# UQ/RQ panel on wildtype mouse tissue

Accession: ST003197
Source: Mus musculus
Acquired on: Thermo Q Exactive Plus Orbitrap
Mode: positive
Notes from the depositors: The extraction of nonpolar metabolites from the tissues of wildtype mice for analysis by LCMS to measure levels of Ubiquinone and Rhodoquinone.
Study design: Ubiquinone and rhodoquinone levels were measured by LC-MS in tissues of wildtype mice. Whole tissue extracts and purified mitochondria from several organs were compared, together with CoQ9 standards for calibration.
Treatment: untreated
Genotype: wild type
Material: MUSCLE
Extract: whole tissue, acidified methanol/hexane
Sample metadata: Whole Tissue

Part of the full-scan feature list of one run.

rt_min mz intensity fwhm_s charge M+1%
5.52 606.616 2.0e4 5 1 46
5.55 812.649 5.5e4 6 - -
5.55 839.647 4.8e4 2 - -
5.55 816.718 4.4e4 4 - -
5.55 788.627 3.3e4 7 - -
5.55 818.598 2.4e4 10 - -
5.56 814.647 4.8e4 29 - -
5.56 833.573 3.6e4 4 - -
5.56 661.441 3.2e4 13 - -
5.56 659.514 2.9e4 4 - -
5.56 798.672 2.7e4 23 - -
5.56 800.570 2.7e4 22 - -
5.56 689.483 2.5e4 19 - -
5.56 822.661 2.2e4 10 - -
5.57 847.677 5.6e4 4 - -
5.57 813.637 4.4e4 7 - -
5.57 829.624 3.5e4 17 - -
5.57 959.696 3.3e4 7 1 62
5.57 793.571 3.2e4 12 - -
5.57 877.751 3.0e4 6 - -
5.57 817.585 2.7e4 9 - -
5.57 821.669 2.6e4 4 - -
5.57 809.558 2.6e4 3 - -
5.57 972.761 2.5e4 10 - -
5.57 769.628 2.1e4 4 - -
5.58 970.785 3.9e4 8 1 94
5.58 976.736 2.3e4 8 - -
5.59 991.718 5.4e4 9 1 76
5.59 902.679 5.0e4 9 - -
5.59 635.416 5.0e4 11 1 38
5.59 675.487 4.9e4 7 - -
5.59 838.634 4.7e4 3 - -
5.59 753.496 4.7e4 15 1 28
5.59 945.743 4.6e4 6 - -
5.59 786.600 4.5e4 29 - -
5.59 683.377 4.4e4 18 - -
5.59 812.640 4.3e4 6 - -
5.59 903.644 4.1e4 4 - -
5.59 975.747 4.0e4 10 - -
5.59 957.684 4.0e4 5 1 45
5.59 853.589 3.4e4 20 - -
5.59 748.538 3.4e4 31 - -
5.59 622.435 3.3e4 15 - -
5.59 830.635 3.3e4 14 - -
5.59 995.693 3.1e4 33 - -
5.59 606.626 2.8e4 27 - -
5.59 973.749 2.8e4 11 - -
5.59 750.513 2.7e4 10 - -
5.59 956.735 2.7e4 6 - -
5.59 962.710 2.7e4 5 - -
5.59 831.628 2.6e4 20 - -
5.59 744.586 2.6e4 5 - -
5.59 727.408 2.6e4 6 - -
5.59 978.709 2.5e4 7 - -
5.59 603.450 2.4e4 4 - -
5.59 948.659 2.4e4 3 - -
5.59 650.435 2.3e4 5 - -
5.59 964.749 2.3e4 5 - -
5.59 746.548 2.2e4 17 - -
5.59 607.389 2.2e4 44 - -
5.59 763.512 2.1e4 7 - -
5.59 704.518 2.1e4 18 - -
5.59 715.439 2.1e4 9 - -
5.59 824.697 2.1e4 8 1 82
5.59 756.552 2.0e4 21 - -
5.60 658.516 3.3e4 9 - -
5.60 866.782 3.2e4 7 - -
5.60 631.468 2.3e4 8 - -
5.61 671.462 4.9e4 18 - -
5.61 792.562 2.6e4 7 - -
5.62 928.706 4.9e4 10 - -
5.62 759.581 3.7e4 18 - -
5.62 954.725 3.2e4 11 - -
5.62 667.411 2.5e4 7 - -
5.62 719.490 2.4e4 7 - -
5.62 846.740 2.2e4 7 - -
5.63 753.503 3.8e4 17 - -
5.63 845.721 3.1e4 6 - -
5.63 762.570 2.5e4 26 - -
5.63 689.489 2.4e4 10 - -
5.63 751.493 2.4e4 12 - -
5.63 745.519 2.2e4 10 - -
5.63 691.483 2.2e4 6 - -
5.63 700.411 2.1e4 44 - -
5.64 892.802 5.3e4 13 - -
5.64 918.821 4.2e4 8 - -
5.64 723.494 2.5e4 6 - -
5.66 619.426 5.2e4 9 - -
5.66 649.432 4.9e4 3 - -
5.66 785.578 4.1e4 7 - -
5.66 827.588 3.5e4 18 - -
5.66 662.440 2.9e4 18 - -
5.66 674.493 2.7e4 15 - -
5.66 633.422 2.2e4 23 - -
5.67 945.712 4.6e4 2 - -
5.67 629.477 3.3e4 7 - -
5.67 667.399 2.5e4 4 - -
5.67 809.552 2.4e4 6 - -
5.68 993.721 2.5e4 4 - -
5.68 796.672 2.3e4 6 - -
5.69 916.811 5.0e4 7 - -
5.69 734.577 2.4e4 6 - -
5.70 808.598 2.0e4 7 - -
5.71 797.639 2.4e4 6 - -
5.72 993.703 2.8e4 3 - -
5.73 649.441 5.4e4 4 - -
5.73 903.689 5.0e4 4 - -
5.73 675.493 4.2e4 33 - -
5.73 902.693 4.2e4 12 - -
5.73 759.580 3.9e4 61 - -
5.73 796.537 3.8e4 46 - -
5.73 803.614 3.2e4 7 - -
5.73 666.450 2.8e4 6 - -
5.73 979.703 2.7e4 17 - -
5.73 703.411 2.6e4 22 - -
5.73 617.500 2.5e4 50 - -
5.73 789.604 2.4e4 44 - -
5.73 656.504 2.2e4 26 - -
5.73 958.685 2.1e4 5 - -
5.73 862.743 2.0e4 15 - -
5.73 704.517 2.0e4 4 - -
5.74 727.467 3.0e4 12 - -
5.74 792.550 2.9e4 9 - -
5.74 964.724 2.0e4 2 - -
5.74 849.600 2.0e4 7 - -
5.75 800.573 2.4e4 7 - -
5.75 623.504 2.3e4 12 - -
5.75 860.694 2.3e4 17 - -
5.75 603.442 2.3e4 7 - -
5.75 618.421 2.2e4 55 - -
5.76 851.597 3.3e4 13 - -
5.76 825.576 2.8e4 6 1 69
5.76 751.501 2.8e4 40 - -
5.77 785.584 4.3e4 24 - -
5.77 837.573 4.3e4 8 - -
5.77 877.666 4.2e4 6 - -
5.77 671.468 4.1e4 12 - -
5.77 811.585 3.9e4 7 - -
5.77 957.703 3.8e4 30 - -
5.77 880.594 3.7e4 10 - -
5.77 743.416 3.6e4 20 - -
5.77 963.727 3.6e4 9 - -
5.77 864.615 3.5e4 21 - -
5.77 993.723 3.4e4 4 - -
5.77 715.450 3.0e4 6 - -
5.77 723.475 2.9e4 7 - -
5.77 983.681 2.9e4 10 - -
5.77 828.615 2.6e4 8 - -
5.77 985.700 2.5e4 22 - -
5.77 852.616 2.4e4 9 - -
5.77 711.434 2.3e4 25 1 43
5.77 695.432 2.3e4 6 - -
5.77 784.597 2.3e4 14 - -
5.77 725.436 2.3e4 5 - -
5.77 758.578 2.3e4 22 - -
5.77 726.450 2.3e4 9 - -
5.77 844.707 2.2e4 2 - -
5.77 830.614 2.0e4 6 - -
5.77 782.599 2.0e4 10 - -
5.77 694.466 2.0e4 9 - -
5.79 810.548 2.4e4 18 - -
5.79 765.515 2.0e4 26 - -
5.79 697.408 2.0e4 7 - -
5.80 906.655 5.2e4 34 - -
5.80 949.658 4.0e4 4 1 85
5.80 661.443 3.6e4 39 - -
5.80 820.597 3.3e4 4 1 69
5.80 827.593 2.8e4 3 - -
5.80 650.428 2.7e4 12 - -
5.80 977.713 2.7e4 10 - -
5.80 958.705 2.6e4 17 - -
5.80 796.649 2.5e4 12 - -
5.80 833.561 2.4e4 4 - -
5.80 984.691 2.3e4 2 - -
5.83 847.632 3.1e4 11 - -
5.83 833.420 2.8e4 9 - -
5.84 930.690 3.9e4 11 - -
5.84 761.574 2.6e4 6 - -
5.84 977.727 2.0e4 6 - -
5.86 819.586 5.6e4 6 - -
5.86 960.700 3.4e4 15 - -
5.86 963.715 3.0e4 4 - -
5.86 648.423 2.8e4 9 - -
5.86 631.469 2.8e4 22 - -
5.86 809.545 2.7e4 14 - -
5.86 715.444 2.5e4 7 - -
5.86 603.447 2.3e4 17 - -
5.86 817.589 2.3e4 10 - -
5.86 830.632 2.2e4 6 - -
5.86 767.507 2.1e4 7 - -
5.87 658.506 3.4e4 8 - -
5.87 837.591 3.0e4 4 - -
5.87 667.406 2.7e4 9 - -
5.87 703.521 2.2e4 46 - -
5.87 606.413 2.0e4 36 - -
5.88 851.728 4.1e4 5 - -
5.88 674.415 3.5e4 4 - -
5.89 879.744 5.4e4 10 1 60
5.89 961.698 4.0e4 9 - -
5.89 600.494 2.9e4 5 - -
